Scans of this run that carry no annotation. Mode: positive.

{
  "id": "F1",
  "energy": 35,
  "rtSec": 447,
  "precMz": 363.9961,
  "msms": [[152.1778, 0.35], [167.1887, 0.12], [202.0114, 0.15], [216.0430, 0.10], [217.1332, 1.00], [233.1425, 0.14], [258.0859, 0.14], [273.9431, 0.79], [289.2107, 0.19], [291.2752, 0.12], [302.0441, 0.16], [304.0200, 0.16], [305.1269, 0.20], [306.0758, 0.09], [315.8823, 0.17], [318.0078, 0.17], [320.0944, 0.52], [333.9039, 0.17], [335.7869, 0.22], [345.2365, 0.12], [345.9945, 0.87], [346.9760, 0.15]]
}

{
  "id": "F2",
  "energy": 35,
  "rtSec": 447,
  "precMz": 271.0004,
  "msms": [[138.9497, 0.09], [147.1066, 0.16], [182.0579, 0.08], [183.2113, 0.10], [184.1055, 0.12], [211.1979, 0.15], [212.9077, 0.08], [215.1307, 0.09], [217.2701, 0.13], [225.0516, 0.29], [227.0677, 0.15], [229.2107, 0.23], [229.9751, 0.94], [234.9126, 0.08], [239.0236, 0.12], [241.2086, 0.14], [243.0690, 0.11], [247.8747, 0.21], [253.1093, 1.00], [254.1130, 0.09], [254.9106, 0.08], [261.9408, 0.09]]
}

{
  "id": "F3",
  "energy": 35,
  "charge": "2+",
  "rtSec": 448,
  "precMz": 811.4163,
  "msms": [[666.0834, 0.15], [667.0891, 0.07], [680.1340, 0.82], [680.9825, 0.18], [722.4377, 0.08], [723.0743, 0.14], [727.9457, 0.08], [736.2950, 0.95], [737.0078, 1.00], [737.9157, 0.11], [788.1243, 0.25], [789.1052, 0.11], [793.2142, 0.13], [801.7891, 0.09], [994.4678, 0.05], [1065.4525, 0.11], [1066.5300, 0.09], [1164.5372, 0.25], [1165.5542, 0.20], [1166.6211, 0.06], [1221.5078, 0.09], [1222.5667, 0.08]]
}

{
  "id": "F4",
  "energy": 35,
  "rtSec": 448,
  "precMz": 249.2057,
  "msms": [[101.0893, 0.07], [115.0002, 0.35], [117.0726, 0.11], [173.1458, 1.00], [174.9911, 0.09], [205.0149, 0.05], [231.0662, 0.11]]
}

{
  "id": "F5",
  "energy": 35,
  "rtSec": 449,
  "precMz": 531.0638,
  "msms": [[276.9660, 0.05], [306.9383, 0.05], [369.0139, 0.03], [396.9944, 1.00]]
}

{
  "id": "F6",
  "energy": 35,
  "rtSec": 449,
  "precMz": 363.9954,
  "msms": [[152.1732, 0.28], [167.1978, 0.08], [217.1428, 1.00], [218.0725, 0.12], [230.0410, 0.12], [256.0665, 0.09], [274.0498, 0.64], [275.9384, 0.18], [278.6971, 0.34], [284.3281, 0.09], [292.1572, 0.18], [301.2570, 0.09], [302.1219, 0.10], [315.8378, 0.10], [317.8480, 0.38], [319.9114, 0.61], [322.3997, 0.11], [324.3942, 0.09], [334.0278, 0.16], [345.2464, 0.15], [345.9723, 0.94], [355.0723, 0.10]]
}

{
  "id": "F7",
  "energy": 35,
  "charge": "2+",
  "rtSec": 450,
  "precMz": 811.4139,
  "msms": [[308.2069, 0.04], [666.0320, 0.16], [667.0018, 0.05], [679.8528, 0.45], [680.6326, 0.45], [722.5922, 0.20], [728.0586, 0.07], [736.3707, 1.00], [737.0441, 0.78], [788.1168, 0.29], [788.9742, 0.07], [792.8093, 0.04], [793.5693, 0.11], [801.6816, 0.07], [994.4340, 0.06], [1065.5037, 0.12], [1066.5503, 0.06], [1164.5347, 0.24], [1165.5671, 0.17], [1166.6628, 0.05], [1221.5625, 0.09], [1222.5557, 0.07]]
}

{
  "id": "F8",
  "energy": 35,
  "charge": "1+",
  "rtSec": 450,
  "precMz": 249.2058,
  "msms": [[101.0893, 0.05], [115.0394, 0.36], [117.0871, 0.12], [173.0758, 1.00], [175.0659, 0.08], [203.0831, 0.04], [204.9765, 0.06], [230.9730, 0.11]]
}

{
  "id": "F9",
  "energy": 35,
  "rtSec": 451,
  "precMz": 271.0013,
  "msms": [[108.9968, 0.07], [139.0385, 0.06], [147.1211, 0.17], [158.1539, 0.13], [161.0784, 0.09], [183.9388, 0.17], [197.1555, 0.10], [199.2218, 0.10], [211.0329, 0.23], [225.1181, 0.23], [226.1605, 0.08], [227.1035, 0.14], [230.0793, 0.49], [234.2599, 0.07], [235.0742, 0.09], [238.9264, 0.09], [242.2434, 0.12], [242.9591, 0.28], [248.1897, 0.10], [252.0867, 0.31], [253.0701, 1.00], [254.1495, 0.06]]
}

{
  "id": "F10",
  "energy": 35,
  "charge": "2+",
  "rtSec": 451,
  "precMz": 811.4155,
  "msms": [[456.2211, 0.03], [666.0924, 0.12], [679.8137, 0.28], [680.5172, 0.30], [722.6276, 0.14], [727.7766, 0.05], [736.5868, 1.00], [737.5043, 0.20], [788.1390, 0.20], [788.9398, 0.04], [793.1755, 0.08], [794.0527, 0.06], [801.9917, 0.05], [994.4304, 0.05], [1065.4609, 0.06], [1066.5848, 0.05], [1164.4802, 0.17], [1165.5156, 0.10], [1221.5979, 0.08], [1222.6008, 0.05]]
}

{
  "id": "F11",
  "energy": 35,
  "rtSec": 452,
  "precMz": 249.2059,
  "msms": [[101.1146, 0.06], [115.0230, 0.32], [117.1213, 0.12], [173.0224, 1.00], [174.9042, 0.07], [230.9791, 0.08]]
}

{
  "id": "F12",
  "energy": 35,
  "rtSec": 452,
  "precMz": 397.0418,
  "msms": [[217.0297, 0.03], [248.9750, 0.49], [260.9385, 0.54], [263.0246, 0.68], [272.9980, 0.13], [278.8967, 0.04], [280.8779, 0.47], [289.1083, 0.09], [290.9999, 0.04], [306.9094, 1.00], [309.0169, 0.08], [333.0012, 0.05], [335.0148, 0.66], [350.9678, 0.54], [360.9052, 0.08], [378.9445, 0.84]]
}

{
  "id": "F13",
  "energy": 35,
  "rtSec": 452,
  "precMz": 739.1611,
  "msms": [[251.1832, 0.17], [369.0564, 0.74], [373.4288, 0.23], [397.0342, 0.10], [438.7098, 0.16], [488.7839, 0.13], [500.8225, 0.24], [516.7373, 0.28], [528.9384, 0.39], [564.9676, 0.44], [591.1594, 0.39], [603.1129, 0.10], [605.1035, 1.00], [623.1277, 0.17], [632.6251, 0.12], [634.8884, 0.72], [641.0401, 0.13], [671.1018, 0.59], [672.1544, 0.11], [701.1017, 0.18], [720.7608, 0.12], [722.8367, 0.24]]
}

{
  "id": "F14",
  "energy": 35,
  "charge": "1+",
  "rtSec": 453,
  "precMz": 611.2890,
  "msms": [[195.0751, 0.14], [196.1926, 0.06], [236.1519, 0.06], [237.1138, 0.04], [365.2465, 0.06], [366.2520, 0.12], [367.2535, 0.03], [368.2119, 0.05], [369.1813, 0.09], [397.2297, 0.41], [398.2286, 1.00], [399.2248, 0.15], [436.2271, 0.07], [437.1724, 0.14], [448.1945, 0.40], [449.2265, 0.97], [450.2628, 0.14], [577.6010, 0.03], [578.3055, 0.29], [579.2669, 0.07], [592.2387, 0.03], [593.2465, 0.05]]
}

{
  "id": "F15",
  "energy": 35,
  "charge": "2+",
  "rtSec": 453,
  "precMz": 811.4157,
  "msms": [[666.0369, 0.13], [679.7953, 0.27], [680.4908, 0.25], [722.5679, 0.11], [723.4550, 0.04], [727.5760, 0.04], [728.4413, 0.04], [736.5616, 1.00], [737.5599, 0.15], [788.0937, 0.17], [789.1520, 0.03], [793.2410, 0.07], [802.0743, 0.06], [1065.5138, 0.07], [1066.5015, 0.05], [1164.5627, 0.16], [1165.4807, 0.11], [1166.5425, 0.05], [1221.5474, 0.06], [1222.5841, 0.04]]
}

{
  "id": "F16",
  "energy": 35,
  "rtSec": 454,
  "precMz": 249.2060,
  "msms": [[101.0406, 0.07], [115.1553, 0.29], [117.1287, 0.12], [172.9911, 1.00], [175.1938, 0.05], [205.0697, 0.04], [230.9800, 0.10]]
}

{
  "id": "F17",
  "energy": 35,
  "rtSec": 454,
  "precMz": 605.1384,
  "msms": [[393.2469, 0.05], [397.0450, 1.00], [443.0842, 0.04], [471.1317, 0.04], [586.6417, 0.04]]
}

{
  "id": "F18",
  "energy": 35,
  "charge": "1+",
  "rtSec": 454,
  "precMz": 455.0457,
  "msms": [[319.0049, 0.03], [349.0842, 0.18], [351.0341, 0.04], [392.9989, 0.08], [419.0372, 0.12], [436.3516, 0.10], [436.9676, 1.00]]
}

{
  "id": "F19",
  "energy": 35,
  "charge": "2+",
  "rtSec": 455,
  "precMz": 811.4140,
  "msms": [[665.8246, 0.08], [666.6757, 0.08], [680.0910, 0.43], [681.0414, 0.10], [722.5825, 0.12], [727.7525, 0.04], [736.5703, 1.00], [737.4113, 0.15], [787.8201, 0.10], [788.5438, 0.12], [793.2078, 0.07], [794.0512, 0.04], [801.8810, 0.06], [994.5134, 0.04], [1065.5161, 0.07], [1066.5552, 0.03], [1164.5068, 0.15], [1165.5746, 0.10], [1221.5752, 0.07], [1222.5372, 0.04]]
}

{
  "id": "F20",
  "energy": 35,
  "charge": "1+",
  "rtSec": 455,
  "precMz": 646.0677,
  "msms": [[421.0266, 0.10], [437.1070, 0.03], [438.9663, 1.00], [455.0027, 0.57]]
}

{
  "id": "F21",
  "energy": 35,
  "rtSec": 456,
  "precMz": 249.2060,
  "msms": [[101.0710, 0.06], [117.0950, 0.15], [173.0825, 1.00], [174.9713, 0.06], [204.9715, 0.04], [231.1747, 0.09]]
}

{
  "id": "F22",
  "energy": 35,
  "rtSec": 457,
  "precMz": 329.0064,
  "msms": [[154.1294, 0.04], [174.9513, 0.08], [177.0152, 0.08], [217.1560, 0.09], [239.1921, 0.08], [251.0746, 0.20], [252.9427, 0.54], [266.3177, 0.06], [267.2146, 0.07], [281.1620, 0.05], [283.1284, 0.13], [284.9094, 0.51], [286.0423, 0.26], [287.9878, 1.00], [293.0913, 0.06], [298.9809, 0.08], [300.9593, 0.07], [305.2746, 0.05], [305.9217, 0.15], [310.3189, 0.31], [311.1025, 0.46], [312.0400, 0.08]]
}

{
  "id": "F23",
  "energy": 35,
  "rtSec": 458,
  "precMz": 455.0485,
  "msms": [[319.0695, 0.03], [349.1511, 0.16], [351.0563, 0.04], [393.0197, 0.07], [418.9862, 0.11], [436.9039, 1.00]]
}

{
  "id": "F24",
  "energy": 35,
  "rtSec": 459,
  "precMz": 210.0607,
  "msms": [[175.0113, 0.05], [192.9363, 1.00]]
}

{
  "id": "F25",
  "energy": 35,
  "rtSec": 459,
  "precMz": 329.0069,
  "msms": [[174.8502, 0.10], [177.0651, 0.08], [187.1768, 0.06], [216.9156, 0.07], [223.1566, 0.14], [227.2515, 0.05], [231.1875, 0.05], [234.8986, 0.05], [239.2298, 0.07], [242.1115, 0.05], [251.0541, 0.25], [252.9385, 0.65], [260.9913, 0.05], [283.0777, 0.16], [285.2076, 0.19], [286.0922, 0.12], [288.0192, 1.00], [296.1565, 0.08], [301.3757, 0.05], [305.8276, 0.09], [310.1973, 0.35], [311.1290, 0.36]]
}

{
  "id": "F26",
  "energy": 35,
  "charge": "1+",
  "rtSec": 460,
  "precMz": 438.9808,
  "msms": [[305.0174, 0.04], [332.9881, 0.08], [377.0025, 0.05], [395.0426, 0.12], [403.0042, 0.10], [420.9044, 1.00]]
}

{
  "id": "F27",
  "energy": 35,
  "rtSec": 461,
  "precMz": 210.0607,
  "msms": [[174.9517, 0.06], [192.9277, 1.00]]
}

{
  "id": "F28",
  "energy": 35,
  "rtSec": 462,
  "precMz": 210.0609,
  "msms": [[174.9481, 0.05], [192.9382, 1.00]]
}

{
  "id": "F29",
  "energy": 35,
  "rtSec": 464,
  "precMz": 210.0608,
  "msms": [[175.0260, 0.05], [192.9330, 1.00]]
}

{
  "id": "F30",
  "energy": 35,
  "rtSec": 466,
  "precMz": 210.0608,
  "msms": [[174.9970, 0.07], [192.8969, 1.00]]
}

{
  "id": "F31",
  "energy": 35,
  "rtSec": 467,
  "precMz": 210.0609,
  "msms": [[175.0030, 0.06], [192.9361, 1.00]]
}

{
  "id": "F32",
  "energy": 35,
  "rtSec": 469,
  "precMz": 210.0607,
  "msms": [[175.0058, 0.06], [192.9224, 1.00]]
}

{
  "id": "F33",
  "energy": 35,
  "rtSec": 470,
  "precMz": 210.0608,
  "msms": [[174.9813, 0.05], [192.8993, 1.00]]
}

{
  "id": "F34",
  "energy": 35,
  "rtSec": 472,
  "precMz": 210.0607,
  "msms": [[175.0685, 0.06], [192.9022, 1.00]]
}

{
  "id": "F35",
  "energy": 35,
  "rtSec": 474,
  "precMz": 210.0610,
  "msms": [[175.0338, 0.05], [192.8965, 1.00]]
}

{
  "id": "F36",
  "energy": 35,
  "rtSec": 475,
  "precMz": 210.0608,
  "msms": [[175.0646, 0.06], [192.8896, 1.00]]
}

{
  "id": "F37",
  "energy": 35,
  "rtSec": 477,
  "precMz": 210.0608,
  "msms": [[175.0327, 0.06], [192.8616, 1.00]]
}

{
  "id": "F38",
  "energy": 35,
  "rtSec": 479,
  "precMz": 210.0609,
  "msms": [[175.0303, 0.05], [192.8596, 1.00]]
}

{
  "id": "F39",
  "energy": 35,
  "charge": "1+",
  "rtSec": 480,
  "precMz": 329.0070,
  "msms": [[176.9303, 0.06], [187.0175, 0.07], [205.0576, 0.08], [213.1370, 0.04], [225.0080, 0.07], [231.1814, 0.09], [233.9418, 0.04], [241.1158, 0.06], [250.0921, 0.07], [250.9612, 0.25], [253.0186, 0.80], [267.1749, 0.19], [268.1227, 0.11], [269.2265, 0.10], [283.0017, 0.28], [285.0667, 0.10], [286.0759, 0.18], [288.0433, 1.00], [297.0799, 0.06], [305.7955, 0.10], [310.3690, 0.33], [311.1202, 0.44]]
}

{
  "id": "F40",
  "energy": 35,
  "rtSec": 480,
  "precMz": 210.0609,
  "msms": [[175.0610, 0.05], [192.8585, 1.00]]
}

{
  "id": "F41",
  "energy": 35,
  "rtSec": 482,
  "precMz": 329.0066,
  "msms": [[160.0276, 0.07], [174.8304, 0.09], [187.0947, 0.08], [203.7750, 0.10], [212.1657, 0.09], [217.0393, 0.13], [224.8070, 0.08], [231.0874, 0.09], [233.0830, 0.09], [239.1762, 0.11], [251.0290, 0.44], [253.0309, 0.94], [256.9264, 0.10], [267.0398, 0.20], [283.2453, 0.36], [285.0089, 0.41], [286.1245, 0.51], [287.8617, 1.00], [293.1528, 0.07], [297.0348, 0.07], [305.8306, 0.43], [311.2170, 0.17]]
}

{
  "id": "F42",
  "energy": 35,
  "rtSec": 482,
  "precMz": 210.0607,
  "msms": [[175.0262, 0.06], [192.8840, 1.00]]
}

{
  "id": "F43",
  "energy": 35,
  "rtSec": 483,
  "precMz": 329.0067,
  "msms": [[177.0320, 0.08], [181.1538, 0.06], [202.0756, 0.14], [213.0892, 0.08], [215.7590, 0.09], [217.0096, 0.12], [234.9901, 0.08], [249.2616, 0.12], [250.9324, 0.34], [252.9423, 1.00], [267.0261, 0.09], [269.2794, 0.13], [273.3017, 0.09], [283.2247, 0.33], [285.0711, 0.28], [286.0919, 0.26], [288.0287, 0.95], [299.1327, 0.15], [301.2322, 0.07], [305.8453, 0.23], [310.3302, 0.18], [311.1742, 0.32]]
}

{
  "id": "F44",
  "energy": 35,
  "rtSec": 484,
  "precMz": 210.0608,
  "msms": [[175.0819, 0.06], [192.8889, 1.00]]
}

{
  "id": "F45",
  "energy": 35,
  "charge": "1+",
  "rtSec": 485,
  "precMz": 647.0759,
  "msms": [[420.9794, 0.07], [436.9952, 0.04], [438.9492, 1.00], [455.0780, 0.52]]
}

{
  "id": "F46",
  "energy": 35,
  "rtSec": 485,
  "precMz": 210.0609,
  "msms": [[175.0124, 0.06], [192.9389, 1.00]]
}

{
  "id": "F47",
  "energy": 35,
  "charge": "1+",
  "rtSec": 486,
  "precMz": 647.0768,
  "msms": [[420.9571, 0.11], [437.0925, 0.06], [438.9338, 1.00], [454.4211, 0.03], [455.1329, 0.49]]
}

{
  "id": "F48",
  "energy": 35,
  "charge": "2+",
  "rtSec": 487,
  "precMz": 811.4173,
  "msms": [[666.0634, 0.14], [680.0820, 0.44], [680.9799, 0.08], [722.7473, 0.11], [727.7295, 0.04], [736.5891, 1.00], [737.5627, 0.19], [788.1328, 0.16], [789.0798, 0.06], [792.9807, 0.04], [793.6646, 0.06], [801.8010, 0.07], [802.7032, 0.03], [994.5325, 0.04], [1065.4532, 0.07], [1066.5729, 0.04], [1164.5862, 0.15], [1165.5334, 0.10], [1166.5352, 0.04], [1221.6680, 0.06], [1222.6366, 0.05]]
}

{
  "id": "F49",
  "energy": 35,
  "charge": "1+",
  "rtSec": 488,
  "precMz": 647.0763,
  "msms": [[420.8790, 0.10], [437.0617, 0.04], [439.0187, 1.00], [455.0320, 0.47], [628.6406, 0.03]]
}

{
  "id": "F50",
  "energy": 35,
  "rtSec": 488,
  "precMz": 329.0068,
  "msms": [[175.0165, 0.15], [181.0677, 0.07], [217.1019, 0.14], [225.1609, 0.06], [239.0098, 0.09], [251.1392, 0.38], [252.8916, 0.79], [261.0591, 0.08], [268.9636, 0.13], [283.1115, 0.24], [284.2384, 0.16], [285.2839, 0.29], [286.2187, 0.43], [287.1660, 0.17], [288.0067, 1.00], [292.2631, 0.06], [298.6846, 0.07], [300.7033, 0.06], [305.8371, 0.21], [310.3430, 0.16], [311.0865, 0.43], [312.2056, 0.07]]
}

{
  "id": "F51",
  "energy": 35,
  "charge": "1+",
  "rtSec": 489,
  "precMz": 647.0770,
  "msms": [[421.0144, 0.10], [438.0896, 0.06], [439.0287, 1.00], [454.9460, 0.59]]
}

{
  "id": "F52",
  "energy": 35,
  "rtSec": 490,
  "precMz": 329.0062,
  "msms": [[155.0449, 0.12], [177.0620, 0.16], [181.0098, 0.11], [187.1351, 0.21], [229.2311, 0.10], [250.8997, 0.49], [253.0401, 1.00], [266.9331, 0.25], [269.0213, 0.20], [283.1051, 0.58], [283.9120, 0.12], [285.1087, 0.39], [286.1797, 0.37], [287.1777, 0.08], [288.0894, 0.46], [292.9276, 0.11], [296.2107, 0.09], [297.2145, 0.17], [301.0565, 0.11], [305.8591, 0.23], [311.1776, 0.45], [320.0932, 0.08]]
}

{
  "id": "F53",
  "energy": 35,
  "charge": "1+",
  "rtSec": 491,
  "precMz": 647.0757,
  "msms": [[420.9174, 0.08], [437.2906, 0.05], [438.9684, 1.00], [455.0854, 0.51]]
}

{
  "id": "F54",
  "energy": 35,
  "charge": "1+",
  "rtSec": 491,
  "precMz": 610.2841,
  "msms": [[195.0737, 0.16], [236.2321, 0.08], [365.1774, 0.12], [366.1977, 0.05], [368.1254, 0.10], [397.2177, 0.95], [398.2389, 0.26], [436.1962, 0.15], [437.2397, 0.04], [448.1617, 1.00], [449.1743, 0.22], [577.3099, 0.25], [578.3590, 0.09], [592.2729, 0.04]]
}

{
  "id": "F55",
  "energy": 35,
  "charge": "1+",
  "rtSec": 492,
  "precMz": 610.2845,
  "msms": [[174.0777, 0.03], [195.1361, 0.14], [236.1948, 0.08], [365.2490, 0.12], [366.3044, 0.05], [368.1425, 0.11], [397.2499, 1.00], [398.1999, 0.27], [436.1866, 0.15], [448.2249, 0.93], [449.2184, 0.25], [577.3054, 0.21], [578.3527, 0.09], [591.2766, 0.03]]
}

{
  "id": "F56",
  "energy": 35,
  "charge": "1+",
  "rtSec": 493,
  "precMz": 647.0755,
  "msms": [[420.9980, 0.09], [438.9778, 1.00], [454.4706, 0.04], [455.0970, 0.57]]
}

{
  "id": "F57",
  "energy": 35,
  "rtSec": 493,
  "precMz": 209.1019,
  "msms": [[108.9735, 0.04], [141.0901, 0.04], [149.0368, 0.07], [150.1846, 0.09], [151.1305, 0.06], [153.0751, 0.15], [163.1548, 0.15], [165.1204, 0.09], [167.1163, 0.07], [173.1283, 0.03], [177.1698, 0.08], [181.2291, 0.25], [191.0220, 0.64], [191.9818, 0.09], [192.9691, 1.00], [194.0970, 0.09], [195.0246, 0.08]]
}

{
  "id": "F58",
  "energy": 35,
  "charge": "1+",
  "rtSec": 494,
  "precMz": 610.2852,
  "msms": [[195.1141, 0.13], [236.2228, 0.08], [365.2023, 0.11], [366.2632, 0.04], [368.2116, 0.08], [397.2072, 1.00], [398.2307, 0.26], [436.1292, 0.15], [448.1808, 0.96], [449.1796, 0.24], [577.2921, 0.21], [578.2944, 0.08]]
}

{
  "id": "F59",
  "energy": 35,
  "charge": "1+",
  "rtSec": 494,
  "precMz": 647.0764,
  "msms": [[420.9089, 0.10], [436.9923, 0.09], [438.9398, 1.00], [455.0161, 0.67]]
}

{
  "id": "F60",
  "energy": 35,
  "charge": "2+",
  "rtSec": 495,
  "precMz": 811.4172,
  "msms": [[665.7820, 0.07], [666.5405, 0.07], [679.8851, 0.28], [680.5583, 0.26], [722.3937, 0.05], [723.0073, 0.09], [727.6404, 0.04], [728.4270, 0.03], [736.5917, 1.00], [737.5016, 0.18], [788.1470, 0.17], [793.2441, 0.08], [794.0867, 0.05], [802.0714, 0.05], [994.4285, 0.03], [1065.4663, 0.06], [1066.4470, 0.04], [1164.5345, 0.16], [1165.5947, 0.12], [1166.6422, 0.04], [1221.5490, 0.06], [1222.5670, 0.04]]
}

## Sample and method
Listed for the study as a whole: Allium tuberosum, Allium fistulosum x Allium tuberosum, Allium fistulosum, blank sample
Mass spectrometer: LTQ-FT (Thermo Fisher Scientific)
Run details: cultivar: Nakamidori; tissue: leaf; organism: Allium fistulosum x Allium tuberosum
Study: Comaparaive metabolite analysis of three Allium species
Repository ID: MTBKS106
